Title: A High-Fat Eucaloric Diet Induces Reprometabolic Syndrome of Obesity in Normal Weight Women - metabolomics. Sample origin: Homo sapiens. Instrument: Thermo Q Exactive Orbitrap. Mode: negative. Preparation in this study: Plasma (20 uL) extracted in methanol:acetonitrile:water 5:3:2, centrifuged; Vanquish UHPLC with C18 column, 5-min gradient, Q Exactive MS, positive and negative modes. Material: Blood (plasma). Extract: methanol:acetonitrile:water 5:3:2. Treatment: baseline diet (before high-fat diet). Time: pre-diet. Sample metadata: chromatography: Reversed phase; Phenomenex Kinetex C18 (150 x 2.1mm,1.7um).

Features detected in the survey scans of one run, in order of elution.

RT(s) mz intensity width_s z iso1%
167 125.071 4.1e4 2 - -
167 521.391 1.5e5 14 - -
167 217.854 8.2e4 17 - -
167 465.308 6.5e4 11 - -
167 635.545 6.5e4 1 - -
167 535.274 5.2e4 4 - -
167 613.385 5.1e4 5 - -
168 571.513 1.6e5 2 1 49
168 375.274 1.3e5 6 - -
168 215.010 7.5e4 69 - -
168 568.362 4.1e4 3 - -
168 109.003 6.2e4 6 - -
168 124.058 6.1e4 5 - -
168 135.894 5.6e4 3 - -
168 129.029 4.5e4 3 - -
168 123.030 9.8e4 9 - -
168 97.003 9.2e4 6 - -
168 282.111 6.4e4 3 - -
168 105.018 5.4e4 3 - -
168 618.486 5.1e4 3 - -
168 96.019 4.8e4 3 - -
168 84.019 4.8e4 3 - -
169 433.333 8.8e4 7 - -
169 147.075 6.0e4 3 - -
169 372.294 5.6e4 4 - -
169 117.932 5.4e4 5 - -
169 214.859 4.3e4 2 - -
169 157.086 7.5e4 12 - -
169 156.990 4.6e4 5 - -
170 415.307 2.7e5 3 - -
170 401.292 1.2e5 2 - -
170 87.019 4.5e4 2 - -
170 201.097 5.3e4 2 - -
171 155.045 5.4e4 10 - -
171 672.354 4.8e4 3 - -
171 216.854 3.0e5 19 - -
171 256.846 9.0e4 18 - -
171 537.384 4.2e4 4 - -
171 473.385 2.5e5 15 - -
171 184.915 1.2e5 11 - -
171 146.965 1.1e5 19 - -
171 786.674 7.7e4 12 - -
171 392.320 6.5e4 5 - -
171 522.391 5.7e4 3 - -
172 778.560 2.2e5 30 - -
172 389.330 2.1e5 12 - -
172 614.359 1.6e5 11 - -
172 602.347 4.6e4 3 - -
172 481.303 4.5e4 3 - -
172 375.326 4.4e4 3 - -
172 152.082 8.3e4 6 - -
172 160.087 8.1e4 4 - -
172 145.059 6.8e4 12 - -
172 669.299 4.8e4 5 - -
172 213.097 6.1e4 3 - -
172 877.580 6.0e4 11 - -
173 615.361 7.4e4 10 - -
173 465.308 5.2e4 5 - -
173 105.018 5.0e4 2 - -
173 194.905 6.2e4 6 - -
173 415.322 1.4e5 3 - -
173 106.044 1.0e5 3 - -
173 137.054 9.9e4 15 - -
173 269.116 9.2e4 4 - -
173 185.046 9.2e4 10 - -
173 169.061 8.9e4 11 - -
173 276.101 8.8e4 3 - -
173 135.038 8.6e4 15 - -
173 246.100 8.2e4 14 - -
173 231.089 7.9e4 4 - -
173 367.359 7.8e4 5 - -
173 267.100 7.5e4 4 - -
173 221.104 7.5e4 2 - -
173 235.074 6.3e4 2 - -
173 854.586 5.4e4 4 - -
173 657.336 9.4e4 29 - -
173 254.221 6.3e4 2 - -
173 298.156 4.9e4 2 - -
174 447.349 2.6e5 6 1 31
174 378.293 1.7e5 28 - -
174 375.269 1.4e5 37 - -
174 785.671 1.2e5 17 - -
174 922.492 9.4e4 6 - -
174 899.494 6.9e4 4 - -
174 157.086 6.7e4 3 - -
174 330.292 6.3e4 2 - -
174 816.534 5.7e4 5 - -
174 613.330 5.6e4 6 - -
175 131.060 1.4e5 12 - -
175 129.045 1.0e5 34 - -
175 203.057 1.0e5 19 - -
175 137.071 9.9e4 10 - -
175 147.055 9.8e4 14 - -
175 215.093 9.3e4 9 - -
175 236.094 8.3e4 4 - -
175 126.030 7.7e4 23 - -
175 263.105 7.6e4 9 - -
175 672.353 6.5e4 4 - -
175 806.591 7.6e4 6 - -
175 392.320 7.1e4 5 - -
175 253.084 7.0e4 6 - -
176 116.923 4.4e5 3 - -
176 597.369 3.5e5 21 1 47
176 403.325 2.0e5 31 - -
176 804.576 1.4e5 18 1 58
176 341.270 1.3e5 2 - -
176 451.326 1.2e5 7 - -
176 898.492 1.2e5 24 - -
176 375.314 1.2e5 7 - -
176 819.596 1.2e5 45 - -
176 840.538 8.1e4 2 - -
176 213.078 7.6e4 12 - -
176 116.893 7.3e4 4 - -
176 273.111 6.8e4 4 - -
176 93.399 6.5e4 18 - -
176 765.554 6.5e4 3 - -
176 182.950 6.2e4 3 - -
176 136.014 6.7e4 4 - -
177 212.057 7.4e4 5 - -
177 216.089 3.7e5 1 - -
177 204.089 3.0e5 2 - -
177 197.083 1.8e5 9 - -
177 139.050 1.4e5 78 - -
177 154.061 1.4e5 13 - -
177 135.038 9.9e4 2 - -
177 245.116 8.8e4 4 - -
177 208.062 8.4e4 4 - -
177 108.046 8.0e4 5 - -
177 250.085 1.2e5 9 - -
177 77.013 8.4e4 6 - -
177 246.100 8.4e4 4 - -
177 160.087 7.9e4 4 - -
177 186.041 7.6e4 3 - -
177 147.075 6.1e4 3 - -
177 844.607 5.5e4 3 - -
178 411.348 1.2e5 4 - -
178 611.330 3.8e5 35 - -
178 329.288 3.4e5 12 1 29
178 367.262 2.4e5 14 - -
178 612.386 2.1e5 20 - -
178 794.572 1.8e5 20 - -
178 779.568 1.7e5 14 - -
178 594.376 1.6e5 37 - -
178 701.537 1.5e5 12 - -
178 613.560 1.2e5 3 - -
178 97.328 1.1e5 46 - -
178 587.340 9.9e4 27 - -
178 299.259 9.5e4 3 - -
178 474.388 9.0e4 8 - -
178 248.080 7.9e4 3 - -
178 116.936 7.8e4 4 - -
178 871.692 6.7e4 8 - -
178 292.132 1.0e5 12 - -
178 109.003 8.6e4 4 - -
178 688.582 8.2e4 2 - -
178 112.039 6.1e4 2 - -
179 395.151 1.3e5 2 - -
179 65.060 4.2e5 2 - -
179 539.432 4.1e5 6 1 33
179 417.341 4.1e5 9 1 28
179 533.455 4.0e5 2 1 48
179 315.254 3.8e5 2 - -
179 729.626 3.6e5 3 1 64
179 807.604 2.1e5 3 1 65
179 495.318 1.8e5 4 - -
179 663.507 1.7e5 3 - -
179 256.222 1.7e5 2 - -
179 65.171 1.5e5 3 - -
179 65.059 1.3e5 3 - -
179 194.049 1.3e5 17 - -
179 862.554 1.1e5 14 - -
179 215.010 9.2e4 3 - -
179 117.931 9.1e4 7 - -
179 789.593 7.7e4 1 - -
179 91.002 1.0e5 65 - -
179 207.088 8.3e4 12 - -
180 112.050 1.5e5 8 - -
180 573.453 1.1e5 3 - -
180 254.116 2.3e5 4 - -
180 744.556 2.2e5 18 - -
180 164.082 2.2e5 23 - -
180 559.471 1.8e5 2 - -
180 226.110 1.7e5 16 - -
180 231.100 1.3e5 53 - -
180 178.073 1.3e5 12 - -
180 219.088 1.2e5 6 - -
180 244.084 1.2e5 2 - -
180 795.575 1.2e5 11 - -
180 339.266 1.1e5 3 - -
180 189.041 9.9e4 13 - -
180 179.093 9.6e4 10 - -
180 236.094 9.1e4 7 - -
180 151.070 8.8e4 8 - -
180 241.121 2.0e5 9 - -
181 158.071 3.3e5 22 - -
181 366.269 1.6e5 13 - -
181 175.098 1.3e5 16 - -
181 379.297 1.1e5 2 - -
181 262.085 9.6e4 3 - -
181 265.121 9.2e4 12 - -
181 162.086 9.0e4 2 - -
181 213.097 6.9e4 7 - -
181 67.950 4.1e5 1 - -
181 70.312 3.8e5 2 - -
181 265.148 3.7e5 35 - -
181 585.488 3.4e5 1 - -
181 242.176 2.8e5 2 - -
181 861.551 2.6e5 9 - -
181 833.620 2.4e5 1 1 48
181 128.034 2.4e5 21 - -
181 521.334 2.1e5 1 - -
181 341.270 2.0e5 3 - -
181 230.105 1.9e5 13 - -
181 218.104 1.7e5 10 - -
181 443.357 1.6e5 2 - -
181 242.116 1.5e5 6 - -
181 68.062 1.5e5 2 - -
181 449.364 1.4e5 8 - -
181 393.313 1.3e5 2 - -
181 129.045 1.3e5 11 - -
181 400.297 1.2e5 2 - -
181 217.084 1.2e5 16 - -
181 745.559 1.2e5 10 - -
181 137.939 1.1e5 44 - -
181 232.084 1.1e5 11 - -
181 473.364 1.1e5 5 - -
181 185.027 1.0e5 13 - -
181 235.074 9.8e4 7 - -
181 309.175 9.6e4 14 - -
181 293.180 9.5e4 15 - -
181 418.308 9.4e4 2 - -
181 868.602 9.2e4 7 - -
181 672.353 9.2e4 20 - -
181 803.566 8.1e4 3 - -
181 474.388 7.3e4 5 - -
182 119.035 4.3e5 5 - -
182 156.056 4.1e5 10 - -
182 119.060 2.6e5 10 - -
182 201.078 2.3e5 6 - -
182 203.093 2.0e5 10 - -
182 214.109 1.8e5 8 - -
182 123.066 1.7e5 48 - -
182 280.132 1.4e5 5 - -
182 172.051 1.3e5 5 - -
182 176.082 1.3e5 17 - -
182 276.100 1.2e5 8 - -
182 240.089 1.1e5 10 - -
182 213.078 1.0e5 6 - -
182 192.089 9.9e4 8 - -
182 267.100 9.8e4 19 - -
182 245.116 8.0e4 2 - -
182 206.068 7.5e4 5 - -
182 248.080 7.1e4 2 - -
182 185.066 6.6e4 4 - -
182 133.059 3.0e5 13 - -
182 174.066 2.1e5 5 - -
182 253.121 1.7e5 5 - -
182 122.071 1.6e5 11 - -
182 93.044 1.5e5 54 - -
182 84.019 1.3e5 5 - -
182 269.116 1.2e5 6 - -
182 110.071 1.2e5 53 - -
182 199.098 1.1e5 49 - -
182 154.040 9.0e4 5 - -
182 139.061 8.5e4 5 - -
182 207.088 7.6e4 3 - -
183 135.055 2.5e5 22 - -
183 263.105 1.0e5 9 - -
183 147.075 8.7e4 4 - -
183 144.019 6.6e4 3 - -
183 206.076 5.7e4 3 - -
183 389.336 2.0e5 3 - -
183 389.331 1.4e5 3 - -
183 591.463 8.1e4 5 - -
183 143.107 7.8e4 6 - -
183 702.541 6.5e4 2 - -
183 451.326 1.4e5 9 - -
183 535.407 1.2e5 16 - -
183 853.579 9.7e4 10 - -
183 313.079 7.2e4 1 - -
183 701.595 3.3e5 18 - -
183 700.530 2.6e5 19 - -
183 389.283 1.9e5 9 - -
183 362.286 1.8e5 19 - -
183 117.931 1.3e5 10 - -
183 375.269 1.2e5 14 - -
183 389.276 1.0e5 3 - -
183 136.014 9.2e4 3 - -
183 876.577 6.5e4 5 - -
184 102.008 1.1e5 4 - -
184 211.081 7.5e4 2 - -
184 203.068 7.4e4 8 - -
184 598.371 1.3e5 15 - -
184 521.388 7.9e4 6 - -
184 171.138 6.3e4 2 - -
184 267.233 2.1e5 2 - -
184 688.582 1.2e5 22 - -
184 101.034 8.5e4 11 - -
184 106.010 7.4e4 4 - -
184 207.105 7.1e4 4 - -
184 231.089 6.2e4 1 - -
185 117.931 1.1e5 11 - -
185 375.319 1.1e5 12 - -
185 145.059 9.0e4 5 - -
185 122.032 8.7e4 4 - -
185 137.071 7.3e4 11 - -
185 305.198 5.8e4 4 - -
186 557.458 6.6e4 3 - -
186 389.276 9.1e4 8 - -
186 375.274 7.3e4 3 - -
186 611.384 4.2e5 33 - -
186 551.363 1.5e5 21 - -
186 248.080 1.1e5 13 - -
186 116.934 1.0e5 26 - -
186 116.940 6.8e4 4 - -
187 593.374 3.2e5 42 - -
187 612.332 1.4e5 24 - -
187 493.390 1.1e5 6 - -
187 786.674 7.5e4 5 - -
187 139.061 6.0e4 6 - -
187 804.576 8.6e4 10 - -
187 126.066 6.1e4 5 - -
187 702.542 6.0e4 4 - -
188 149.082 2.2e5 17 - -
188 202.109 1.9e5 4 - -
188 257.116 1.7e5 6 - -
188 134.046 9.5e4 9 - -
188 296.127 8.4e4 4 - -
188 92.013 8.0e4 3 - -
188 203.105 7.8e4 5 - -
188 185.070 7.6e4 5 - -
188 201.097 7.5e4 8 - -
188 93.019 7.4e4 4 - -
188 141.066 6.7e4 5 - -
188 163.098 5.9e4 3 - -
188 258.100 5.6e4 2 - -
188 168.077 5.4e4 3 - -
188 84.008 3.1e5 45 - -
188 112.984 2.8e5 21 - -
188 180.033 2.7e5 32 - -
188 98.035 2.6e5 8 - -
188 228.089 2.5e5 4 - -
188 135.944 2.4e5 43 - -
188 702.598 2.1e5 19 - -
188 599.545 1.6e5 2 - -
188 120.043 1.4e5 3 - -
188 94.979 1.1e5 21 - -
188 277.184 1.0e5 20 - -
188 253.104 9.9e4 6 - -
188 145.038 9.8e4 2 - -
188 190.062 9.7e4 25 - -
188 317.127 8.8e4 6 - -
188 820.607 8.4e4 6 - -
188 236.094 7.7e4 2 - -
188 474.389 7.7e4 11 - -
188 315.254 7.1e4 2 - -
188 185.066 6.9e4 2 - -
188 100.925 5.9e4 4 - -
189 212.057 1.0e5 9 - -
189 133.943 1.0e5 30 - -
189 151.070 7.7e4 6 - -
189 284.127 5.2e4 2 - -
190 116.034 1.1e5 7 - -
190 143.107 5.6e4 4 - -
190 245.116 7.4e4 6 - -
190 535.352 7.1e4 8 - -
190 786.674 6.2e4 5 - -
190 320.138 5.7e4 2 - -
191 425.364 3.0e5 3 1 36
191 116.937 6.4e4 2 - -
191 137.082 8.3e4 7 - -
191 106.046 7.4e4 3 - -
192 780.574 8.1e4 5 - -
192 151.025 4.9e4 2 - -
192 116.924 4.1e5 11 - -
192 671.351 1.8e5 22 - -
192 449.364 7.6e4 4 - -
192 521.394 6.6e4 4 - -
192 329.270 5.9e4 3 - -
192 259.095 5.9e4 3 - -
192 178.081 5.2e4 4 - -
193 599.545 1.9e5 2 1 38
193 100.925 4.6e4 2 - -
193 417.323 1.5e5 2 - -
194 539.432 5.5e4 2 - -
195 148.014 5.6e4 3 - -
195 295.264 2.7e5 3 - -
195 131.009 2.3e5 6 - -
195 255.100 1.9e5 33 - -
195 166.061 1.7e5 37 - -
195 139.061 7.6e4 2 - -
195 351.203 7.3e4 2 - -
195 190.109 6.3e4 7 - -
195 198.042 6.2e4 3 - -
195 213.097 8.0e4 4 - -
195 207.088 7.6e4 19 - -
195 306.122 5.8e4 2 - -
196 141.066 7.6e4 7 - -
196 817.579 6.9e4 4 - -
196 887.558 6.1e4 4 - -
